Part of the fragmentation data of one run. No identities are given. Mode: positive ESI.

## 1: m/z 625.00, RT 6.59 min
s (15–50 %) | 394.3313, 270.2222, 145.0516, 421.2229, 272.2374, 258.2218, 379.2101, 349.1983, 121.1011, 617.4059, 135.0815, 119.0857, 128.0627
vs (> 50 %) | 373.2196, 282.2218, 112.1123, 123.0815, 423.3618

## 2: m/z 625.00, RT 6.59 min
s (15–50 %) | 123.0807, 423.3618, 394.3321, 270.2224, 379.2104, 272.2372, 349.1985, 145.0507, 115.0551, 421.2213, 258.2219, 335.1831, 617.4037, 119.0857, 135.0816
vs (> 50 %) | 373.2196, 282.2225, 112.1123

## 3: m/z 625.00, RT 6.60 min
s (15–50 %) | 123.0809, 270.2209, 379.2104, 272.2366, 335.1847, 423.3616, 258.2213, 119.0856, 349.1994, 115.0545, 133.1002, 421.2205, 374.2218, 91.0550, 105.0699
vs (> 50 %) | 373.2190, 282.2214, 112.1123

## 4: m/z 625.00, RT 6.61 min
s (15–50 %) | 272.2381, 270.2221, 379.2086, 335.1842, 349.1985, 421.2206, 258.2220, 135.0818, 121.1010, 119.0856, 133.1010, 407.2395, 128.0631, 91.0547
vs (> 50 %) | 373.2197, 282.2224, 112.1124, 123.0812

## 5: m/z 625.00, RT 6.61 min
s (15–50 %) | 272.2372, 282.2221, 270.2220, 379.2095, 421.2209, 349.1995, 335.1837, 135.0811, 258.2216, 447.2929, 115.0547, 391.2093, 119.0858, 266.1893, 91.0547
vs (> 50 %) | 373.2195, 112.1123, 123.0806

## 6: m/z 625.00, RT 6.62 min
s (15–50 %) | 270.2213, 421.2214, 135.0814, 349.1994, 119.0858, 115.0549, 379.2111, 128.0631, 258.2221, 91.0544, 447.2937, 351.2151, 407.2394, 109.0659
vs (> 50 %) | 373.2191, 112.1121, 123.0808, 272.2374

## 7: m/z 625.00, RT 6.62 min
s (15–50 %) | 270.2216, 421.2203, 349.1990, 135.0811, 447.2932, 258.2219, 105.0703, 266.1899, 379.2104, 115.0544, 351.2147, 128.0621, 121.1006, 91.0545
vs (> 50 %) | 373.2188, 112.1123, 123.0811, 272.2372

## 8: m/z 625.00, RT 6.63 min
s (15–50 %) | 421.2224, 447.2912, 270.2216, 119.0857, 135.0817, 349.1987, 266.1905, 351.2133, 391.2093, 258.2224, 91.0544, 115.0547, 121.1009, 393.2267
vs (> 50 %) | 373.2192, 112.1123, 123.0807, 272.2377

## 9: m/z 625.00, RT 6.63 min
s (15–50 %) | 349.1995, 270.2215, 115.0546, 266.1909, 119.0861, 421.2206, 391.2110, 351.2144, 379.2101, 135.0811, 405.2261, 121.1010, 105.0702
vs (> 50 %) | 112.1126, 373.2184, 123.0809, 447.2931, 272.2374

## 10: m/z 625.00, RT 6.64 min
s (15–50 %) | 349.1989, 391.2101, 270.2200, 379.2127, 115.0549, 159.0808, 119.0858, 461.2651, 421.2216, 135.0814, 107.0856, 91.0547, 405.2248
vs (> 50 %) | 112.1124, 123.0808, 447.2930, 373.2187, 272.2371

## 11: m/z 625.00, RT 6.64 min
s (15–50 %) | 391.2109, 421.2219, 270.2211, 284.2376, 119.0855, 268.2061, 115.0550, 313.1817, 107.0859, 121.1009, 379.2090
vs (> 50 %) | 112.1124, 447.2921, 123.0811, 272.2374, 373.2191, 159.0806, 349.1985

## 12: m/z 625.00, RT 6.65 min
s (15–50 %) | 159.0813, 349.1994, 270.2220, 391.2117, 268.2058, 284.2367, 119.0858, 115.0548, 373.2183, 91.0546, 421.2209, 128.0625, 393.2253, 121.1007
vs (> 50 %) | 112.1125, 447.2923, 123.0810, 272.2375

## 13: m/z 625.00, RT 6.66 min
s (15–50 %) | 156.0781, 349.1991, 270.2220, 268.2057, 115.0546, 391.2090, 303.1634, 159.0811, 421.2198, 284.2371, 128.0628, 407.2405, 121.1011, 91.0546
vs (> 50 %) | 447.2917, 112.1121, 123.0809, 272.2375

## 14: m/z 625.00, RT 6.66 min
s (15–50 %) | 156.0783, 303.1652, 270.2217, 305.2589, 323.2691, 115.0548, 119.0858, 284.2377, 349.1983, 421.2204, 135.0808, 391.2106, 407.2388
vs (> 50 %) | 447.2914, 112.1124, 272.2379, 123.0809, 453.3350

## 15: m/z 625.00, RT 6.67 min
s (15–50 %) | 453.3360, 303.1653, 305.2588, 323.2693, 123.0811, 156.0785, 270.2222, 135.0805, 471.3456, 391.2104, 375.3009, 448.2971, 349.1974, 284.2367, 119.0861
vs (> 50 %) | 447.2920, 112.1124, 272.2373

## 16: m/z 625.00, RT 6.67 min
s (15–50 %) | 272.2373, 112.1125, 305.2588, 375.3005, 323.2692, 123.0811, 303.1632, 453.3354, 135.0806, 448.2964, 270.2211, 156.0780, 391.2094, 254.1905, 471.3448, 115.0545, 119.0854
vs (> 50 %) | 447.2922

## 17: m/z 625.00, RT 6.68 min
m (4–15 %) | 115.0551, 349.1982, 421.2205
s (15–50 %) | 272.2377, 112.1121, 303.1629, 305.2588, 323.2696, 123.0810, 448.2962, 453.3354, 391.2104, 135.0810, 270.2214, 293.2207, 119.0853
vs (> 50 %) | 447.2927, 375.3007

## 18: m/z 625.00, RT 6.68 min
m (4–15 %) | 293.2203, 391.2095, 349.1991, 305.2592, 376.3040, 270.2221, 284.2369, 421.2218
s (15–50 %) | 272.2379, 112.1124, 123.0809, 303.1605, 448.2963, 282.2223, 135.0814, 323.2696
vs (> 50 %) | 447.2928, 375.3011

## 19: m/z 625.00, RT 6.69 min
m (4–15 %) | 391.2091, 135.0807, 293.2203, 284.2372, 115.0547, 349.1979, 119.0859, 421.2212, 270.2208, 376.3043
s (15–50 %) | 375.3009, 272.2373, 112.1123, 448.2962, 123.0811, 282.2216, 303.1584
vs (> 50 %) | 447.2924

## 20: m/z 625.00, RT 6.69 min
m (4–15 %) | 303.1581, 391.2100, 349.1987, 270.1490, 284.2365, 135.0809, 270.2217, 119.0853, 115.0541, 363.2128, 435.2359
s (15–50 %) | 375.3006, 112.1121, 272.2375, 448.2961, 123.0805, 282.2216
vs (> 50 %) | 447.2925

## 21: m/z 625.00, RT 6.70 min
m (4–15 %) | 252.1393, 375.3006, 282.2215, 303.1580, 349.1992, 284.2370, 451.2339, 119.0857, 391.2088, 246.1469, 115.0548, 310.2367
s (15–50 %) | 448.2963, 270.1492, 112.1120, 272.2374, 123.0809
vs (> 50 %) | 447.2926

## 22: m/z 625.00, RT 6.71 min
m (4–15 %) | 246.1465, 451.2321, 284.2373, 349.1994, 310.2375, 303.1580, 115.0551, 463.2662, 351.2148, 119.0857, 271.1519
s (15–50 %) | 270.1496, 448.2963, 252.1388, 112.1121, 272.2373, 123.0810
vs (> 50 %) | 447.2927

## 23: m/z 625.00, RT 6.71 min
m (4–15 %) | 272.2378, 123.0811, 246.1467, 451.2327, 310.2383, 303.1581, 271.1529, 349.1991, 284.2369, 305.2592, 121.1009, 115.0548, 91.0546
s (15–50 %) | 270.1497, 252.1390, 448.2963, 112.1125
vs (> 50 %) | 447.2930

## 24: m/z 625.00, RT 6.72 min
m (4–15 %) | 246.1467, 272.2371, 123.0808, 451.2323, 303.1577, 310.2379, 323.2698, 305.2589, 271.1531, 284.2373, 349.2000, 119.0862, 91.0543
s (15–50 %) | 270.1497, 448.2961, 252.1388, 112.1125
vs (> 50 %) | 447.2930

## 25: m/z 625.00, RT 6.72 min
m (4–15 %) | 112.1123, 123.0809, 272.2370, 246.1471, 303.1574, 284.2368, 323.2691, 451.2308, 305.2585, 119.0863, 349.1992, 135.0815, 270.2224, 91.0544
s (15–50 %) | 270.1494, 448.2958, 252.1388
vs (> 50 %) | 447.2926

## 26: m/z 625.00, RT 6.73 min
m (4–15 %) | 112.1123, 272.2368, 123.0810, 252.1393, 303.1577, 246.1471, 284.2376, 268.2058, 349.1989, 119.0861, 137.0964, 115.0549, 463.2667, 107.0862, 91.0550
s (15–50 %) | 448.2957, 270.1495
vs (> 50 %) | 447.2929

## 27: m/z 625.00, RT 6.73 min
m (4–15 %) | 112.1124, 272.2371, 123.0810, 303.1581, 270.1498, 284.2372, 268.2058, 349.1987, 119.0859, 91.0547, 463.2668, 135.0811, 115.0543, 105.0707, 137.0966, 121.1009
s (15–50 %) | 448.2964
vs (> 50 %) | 447.2930

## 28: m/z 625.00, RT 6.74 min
m (4–15 %) | 112.1121, 272.2371, 123.0810, 284.2374, 303.1567, 268.2057, 463.2629, 349.1991, 405.2244, 91.0548, 105.0701, 407.2382, 119.0861, 115.0547, 121.1011, 137.0963
s (15–50 %) | 448.2956
vs (> 50 %) | 447.2927

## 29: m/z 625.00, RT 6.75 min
m (4–15 %) | 112.1125, 272.2377, 123.0809, 287.1732, 284.2379, 303.1573, 268.2063, 349.1990, 128.0636, 407.2404, 463.2672, 119.0859, 115.0549, 137.0962, 121.1005, 391.2118
s (15–50 %) | 448.2968
vs (> 50 %) | 447.2932

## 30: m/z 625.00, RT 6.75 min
m (4–15 %) | 112.1124, 272.2370, 123.0810, 284.2380, 349.1991, 268.2061, 115.0550, 303.1582, 128.0630, 407.2408, 119.0854, 405.2245, 463.2658, 133.1000, 91.0546
s (15–50 %) | 448.2964, 287.1729
vs (> 50 %) | 447.2925

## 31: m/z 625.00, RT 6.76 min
m (4–15 %) | 112.1123, 272.2373, 123.0809, 284.2370, 349.1986, 119.0856, 463.2658, 115.0549, 128.0630, 407.2425, 421.2221, 303.1575, 268.2065, 435.2364, 105.0702
s (15–50 %) | 448.2957, 287.1730
vs (> 50 %) | 447.2927

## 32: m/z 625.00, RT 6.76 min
m (4–15 %) | 123.0809, 284.2375, 349.1992, 119.0858, 115.0546, 407.2391, 421.2227, 91.0542, 463.2634, 363.2127, 135.0804, 128.0626, 405.2264
s (15–50 %) | 287.1734, 448.2964, 112.1125, 272.2376
vs (> 50 %) | 447.2929

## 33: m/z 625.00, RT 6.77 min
m (4–15 %) | 284.2373, 349.1993, 407.2379, 353.2289, 119.0856, 91.0546, 421.2215, 463.2668, 391.2104, 121.1011, 128.0627, 115.0549
s (15–50 %) | 287.1737, 448.2963, 112.1125, 272.2378, 123.0807
vs (> 50 %) | 447.2932

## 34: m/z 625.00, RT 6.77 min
m (4–15 %) | 407.2400, 463.2655, 119.0856, 349.1980, 91.0546, 421.2222, 391.2103, 115.0545, 405.2270, 353.2298, 393.2244
s (15–50 %) | 112.1123, 448.2960, 272.2375, 287.1734, 123.0808, 284.2372
vs (> 50 %) | 447.2932

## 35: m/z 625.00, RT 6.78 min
m (4–15 %) | 511.1579, 287.1736, 407.2404, 91.0548, 349.1986, 119.0862, 121.1003, 363.2146, 391.2113, 115.0553, 265.1077, 105.0702
s (15–50 %) | 272.2376, 112.1124, 448.2965, 123.0810, 284.2376
vs (> 50 %) | 447.2932

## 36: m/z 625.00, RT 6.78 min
m (4–15 %) | 265.1073, 407.2406, 391.2104, 119.0857, 121.1006, 135.0810, 349.1986, 128.0625, 363.2138, 149.0242, 91.0550
s (15–50 %) | 272.2376, 112.1123, 511.1587, 123.0809, 284.2373, 448.2960
vs (> 50 %) | 447.2928

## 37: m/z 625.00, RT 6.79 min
m (4–15 %) | 351.2142, 115.0549, 363.2129
s (15–50 %) | 272.2381, 511.1571, 112.1125, 123.0813, 284.2376, 265.1082, 448.2959, 349.1979, 407.2404, 391.2083, 119.0860, 149.0241, 491.3183, 91.0546
vs (> 50 %) | 447.2923

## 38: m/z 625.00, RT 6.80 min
s (15–50 %) | 123.0817, 284.2375, 265.1077, 349.1995, 149.0237, 391.2094, 491.3194, 448.2963, 407.2395, 119.0858, 121.1008, 405.2241, 135.0809, 351.2171
vs (> 50 %) | 447.2926, 272.2378, 511.1580, 112.1125

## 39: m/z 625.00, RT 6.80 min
s (15–50 %) | 284.2372, 265.1077, 391.2099, 349.1992, 407.2391, 115.0550, 491.3165, 119.0855, 128.0627, 91.0542, 405.2234, 305.1736, 135.0807
vs (> 50 %) | 447.2918, 272.2375, 112.1122, 511.1579, 123.0824

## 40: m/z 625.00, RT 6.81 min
s (15–50 %) | 349.1993, 407.2415, 335.1848, 119.0858, 391.2110, 491.3176, 128.0629, 135.0814, 115.0549, 305.1737, 405.2262, 91.0547
vs (> 50 %) | 447.2925, 272.2383, 112.1126, 123.0824, 284.2380, 511.1587

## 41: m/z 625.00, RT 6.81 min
s (15–50 %) | 491.3196, 277.1430, 349.1991, 128.0632, 119.0856, 115.0547, 335.1837, 121.1009, 351.2151, 107.0862, 105.0706, 405.2238
vs (> 50 %) | 112.1122, 272.2375, 447.2923, 123.0818, 284.2372, 511.1580

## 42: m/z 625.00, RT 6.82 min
s (15–50 %) | 491.3161, 349.1990, 119.0857, 407.2386, 128.0624, 91.0543, 107.0858, 115.0544, 335.1846, 391.2102, 121.1007
vs (> 50 %) | 112.1123, 272.2377, 123.0813, 447.2911, 284.2372, 511.1585, 277.1422

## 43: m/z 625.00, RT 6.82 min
s (15–50 %) | 491.3180, 349.1987, 119.0864, 115.0553, 405.2269, 121.1011, 335.1834, 207.0662, 135.0813, 128.0631, 407.2419
vs (> 50 %) | 112.1126, 272.2377, 123.0813, 511.1593, 284.2373, 447.2918, 277.1424

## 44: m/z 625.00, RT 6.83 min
s (15–50 %) | 277.1428, 349.1988, 407.2398, 119.0859, 105.0703, 363.2151, 265.1086, 405.2251, 128.0633, 421.2250
vs (> 50 %) | 112.1126, 272.2377, 123.0813, 511.1589, 284.2378, 447.2920, 421.3422, 491.3185

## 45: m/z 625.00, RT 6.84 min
s (15–50 %) | 491.3178, 349.1976, 405.2263, 121.1004, 119.0859, 435.2360, 207.0668, 407.2393, 391.2102, 133.1012
vs (> 50 %) | 112.1123, 421.3428, 272.2372, 123.0810, 284.2378, 511.1587, 423.3612, 447.2927

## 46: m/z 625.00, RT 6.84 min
s (15–50 %) | 272.2379, 112.1126, 123.0812, 284.2384, 424.3658, 581.3837, 511.1585, 447.2919, 349.1996, 491.3187, 119.0861, 105.0702, 121.1005, 133.1009, 321.2540, 405.2249
vs (> 50 %) | 423.3622, 421.3430

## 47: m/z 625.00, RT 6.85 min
m (4–15 %) | 599.3931, 527.3718, 511.1583, 582.3875, 491.3166, 447.2919, 119.0859, 115.0549, 121.1010
s (15–50 %) | 421.3429, 424.3657, 581.3823, 272.2377, 112.1126, 284.2376, 123.0806, 405.3518
vs (> 50 %) | 423.3618

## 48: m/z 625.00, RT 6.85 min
m (4–15 %) | 527.3719, 599.3935, 582.3867, 491.3192, 119.0858, 121.1012, 407.2406, 447.2913, 349.1985
s (15–50 %) | 424.3658, 581.3828, 421.3431, 112.1125, 272.2378, 284.2375, 123.0810, 405.3513
vs (> 50 %) | 423.3626

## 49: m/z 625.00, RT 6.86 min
m (4–15 %) | 405.3513, 599.3936, 421.3430, 353.2296, 582.3867, 119.0865, 121.1010, 407.2403, 447.2914
s (15–50 %) | 424.3661, 581.3834, 274.2740, 272.2387, 112.1127, 284.2378, 123.0810, 527.3734
vs (> 50 %) | 423.3624

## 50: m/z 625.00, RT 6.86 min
m (4–15 %) | 511.1581, 599.3924, 407.2398, 447.2903, 491.3176, 349.1983
s (15–50 %) | 272.2373, 112.1124, 581.3815, 424.3652, 353.2294, 284.2376, 123.0805, 149.0237, 405.3517, 527.3716
vs (> 50 %) | 423.3621, 274.2741

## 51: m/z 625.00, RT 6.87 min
m (4–15 %) | 286.2534
s (15–50 %) | 353.2298, 149.0238, 272.2381, 112.1126, 284.2381, 123.0807, 297.0401, 207.0660, 581.3834, 424.3649, 275.2768, 355.0820, 453.1162, 407.2399, 511.1583
vs (> 50 %) | 274.2743, 423.3625

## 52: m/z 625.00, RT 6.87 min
s (15–50 %) | 272.2376, 355.0815, 112.1122, 423.3617, 207.0659, 453.1160, 284.2377, 123.0807, 189.0554, 275.2777, 413.1235, 119.0856, 115.0549, 286.2529
vs (> 50 %) | 274.2746, 149.0237, 353.2301, 297.0399

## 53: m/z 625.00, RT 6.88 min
s (15–50 %) | 207.0656, 189.0556, 112.1124, 284.2380, 123.0809, 413.1242, 349.1994, 286.2538, 447.2909, 115.0542, 354.2344
vs (> 50 %) | 149.0235, 274.2744, 353.2298, 297.0396, 355.0818, 453.1165, 272.2379

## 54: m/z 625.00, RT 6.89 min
s (15–50 %) | 274.2746, 272.2375, 207.0656, 189.0552, 112.1123, 413.1237, 284.2377, 123.0810, 349.1987, 447.2913, 369.1962, 115.0542, 407.2393
vs (> 50 %) | 149.0237, 297.0397, 353.2304, 355.0817, 453.1159

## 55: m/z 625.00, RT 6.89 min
s (15–50 %) | 272.2375, 207.0658, 189.0551, 112.1126, 284.2371, 123.0808, 413.1239, 274.2736, 349.1978, 451.2316, 115.0545, 369.1945, 447.2889
vs (> 50 %) | 149.0237, 297.0397, 353.2292, 453.1155, 355.0815

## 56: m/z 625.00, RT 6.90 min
s (15–50 %) | 272.2378, 112.1126, 123.0811, 207.0656, 284.2373, 189.0557, 451.2330, 413.1235, 349.1992, 305.1723, 447.2926, 369.1944, 119.0860
vs (> 50 %) | 149.0237, 353.2294, 297.0405, 453.1161, 355.0820

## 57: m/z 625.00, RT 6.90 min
s (15–50 %) | 284.2381, 123.0809, 453.1161, 355.0815, 207.0652, 349.1991, 305.1726, 369.1955, 189.0555, 405.2246, 115.0549, 119.0856
vs (> 50 %) | 353.2297, 149.0236, 272.2379, 297.0404, 112.1123, 451.2333

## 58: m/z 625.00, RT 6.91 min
s (15–50 %) | 305.1736, 369.1942, 297.0394, 349.1982, 207.0663, 453.1160, 405.2237, 327.1429, 119.0856, 355.0814, 91.0545
vs (> 50 %) | 353.2296, 272.2375, 149.0235, 112.1122, 451.2334, 123.0809, 284.2368

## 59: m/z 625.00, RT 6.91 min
s (15–50 %) | 123.0811, 327.1422, 369.1953, 451.2325, 349.1988, 405.2246, 207.0663, 297.0396, 407.2420, 121.1010, 447.2913, 105.0700
vs (> 50 %) | 353.2301, 272.2375, 305.1729, 112.1124, 149.0238, 284.2373

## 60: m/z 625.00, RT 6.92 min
s (15–50 %) | 453.1156, 297.0399, 349.1980, 207.0656, 369.1941, 405.2254, 355.0808, 407.2394, 391.2108, 451.2335
vs (> 50 %) | 353.2296, 305.1732, 327.1423, 149.0236, 272.2378, 112.1122, 284.2375, 123.0810

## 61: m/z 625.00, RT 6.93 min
s (15–50 %) | 349.1995, 355.0819, 207.0654, 407.2401, 119.0854, 369.1966, 405.2248, 137.0966
vs (> 50 %) | 305.1729, 353.2298, 149.0238, 327.1418, 272.2379, 112.1125, 284.2374, 453.1165, 297.0395, 123.0811

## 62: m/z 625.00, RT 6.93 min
s (15–50 %) | 355.0819, 349.2001, 207.0662, 189.0555, 295.2200, 405.2252, 407.2398, 391.2122
vs (> 50 %) | 305.1734, 149.0238, 353.2306, 327.1429, 112.1126, 297.0403, 272.2380, 453.1160, 284.2375, 123.0812

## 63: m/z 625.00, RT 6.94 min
s (15–50 %) | 123.0807, 297.0399, 453.1163, 327.1425, 355.0822, 295.2184, 349.1992, 286.2533, 405.2265, 207.0656, 391.2103, 213.1390
vs (> 50 %) | 305.1729, 149.0240, 353.2302, 272.2383, 112.1127, 284.2376

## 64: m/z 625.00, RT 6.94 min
s (15–50 %) | 297.0399, 453.1154, 295.2193, 405.2256, 286.2533, 349.2000, 407.2387, 119.0855, 207.0659, 137.0966, 391.2096
vs (> 50 %) | 305.1726, 112.1126, 272.2378, 353.2295, 149.0237, 284.2374, 123.0808

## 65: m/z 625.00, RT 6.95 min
s (15–50 %) | 149.0238, 286.2535, 405.2255, 453.1161, 119.0859, 349.1988, 295.2200, 297.0399, 137.0964, 407.2406, 91.0549, 391.2102
vs (> 50 %) | 305.1732, 112.1128, 123.0808, 272.2379, 284.2371, 353.2303

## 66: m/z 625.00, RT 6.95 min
s (15–50 %) | 405.2244, 349.1988, 407.2410, 453.1168, 391.2104, 137.0963, 119.0858, 121.1015, 297.0399, 393.2251
vs (> 50 %) | 305.1729, 112.1126, 123.0810, 272.2381, 284.2368, 149.0238, 353.2296, 286.2532

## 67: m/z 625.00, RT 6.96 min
s (15–50 %) | 149.0239, 286.2539, 353.2302, 405.2249, 349.1992, 407.2433, 137.0964, 119.0858, 391.2100, 393.2236, 109.0660, 115.0550, 121.1008
vs (> 50 %) | 305.1734, 284.2379, 123.0808, 272.2378, 112.1123

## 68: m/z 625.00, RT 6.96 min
s (15–50 %) | 286.2524, 149.0234, 405.2242, 407.2388, 353.2295, 391.2115, 119.0856, 349.1991, 137.0962, 363.2148, 268.2060, 133.1004, 91.0545
vs (> 50 %) | 305.1726, 272.2375, 284.2371, 123.0807, 112.1122

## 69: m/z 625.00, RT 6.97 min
s (15–50 %) | 286.2537, 405.2262, 353.2297, 268.2062, 407.2398, 349.1996, 100.1124, 119.0857, 391.2124, 121.1016, 137.0961, 435.2365
vs (> 50 %) | 305.1735, 112.1123, 123.0806, 272.2379, 284.2377, 225.1970

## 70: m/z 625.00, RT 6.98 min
s (15–50 %) | 84.0814, 353.2298, 407.2404, 349.1993, 393.2237, 347.1833, 121.1013, 91.0544
vs (> 50 %) | 225.1964, 305.1731, 284.2377, 272.2373, 123.0806, 112.1125, 100.1123, 405.2259, 286.2532, 268.2055

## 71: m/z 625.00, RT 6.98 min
s (15–50 %) | 143.1174, 121.1010, 349.1988, 135.0813
vs (> 50 %) | 225.1962, 305.1729, 272.2374, 112.1124, 123.0807, 284.2377, 100.1123, 373.1988, 353.2288, 286.2536, 268.2066, 405.2232, 407.2389, 84.0817

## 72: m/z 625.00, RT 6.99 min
s (15–50 %) | 407.2392, 268.2057, 361.2009, 143.1186, 135.0812, 121.1016, 349.1996
vs (> 50 %) | 225.1969, 284.2376, 123.0810, 373.1989, 112.1123, 272.2373, 305.1735, 100.1123, 353.2294, 405.2254, 286.2532

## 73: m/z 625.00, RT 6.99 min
s (15–50 %) | 407.2397, 121.1004, 268.2065, 119.0853, 349.1986, 105.0703
vs (> 50 %) | 373.1988, 123.0810, 112.1124, 284.2375, 272.2377, 225.1964, 305.1726, 353.2295, 405.2246, 286.2527, 135.0809, 100.1123

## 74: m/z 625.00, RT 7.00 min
s (15–50 %) | 349.1993, 119.0860, 107.0860, 121.1015, 115.0547
vs (> 50 %) | 123.0810, 373.1990, 284.2378, 112.1126, 272.2378, 305.1739, 353.2293, 405.2246, 135.0805, 286.2538, 225.1963, 319.1893, 407.2400

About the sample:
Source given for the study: cover crops
Study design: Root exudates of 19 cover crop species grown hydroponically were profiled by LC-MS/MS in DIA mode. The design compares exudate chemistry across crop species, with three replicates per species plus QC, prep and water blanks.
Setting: hydroponic
Method: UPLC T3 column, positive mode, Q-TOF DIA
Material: root exudate
Dataset: CoverCrop RootExudates LCMS/MS DIA
Keywords: cover crops, root exudates
MassIVE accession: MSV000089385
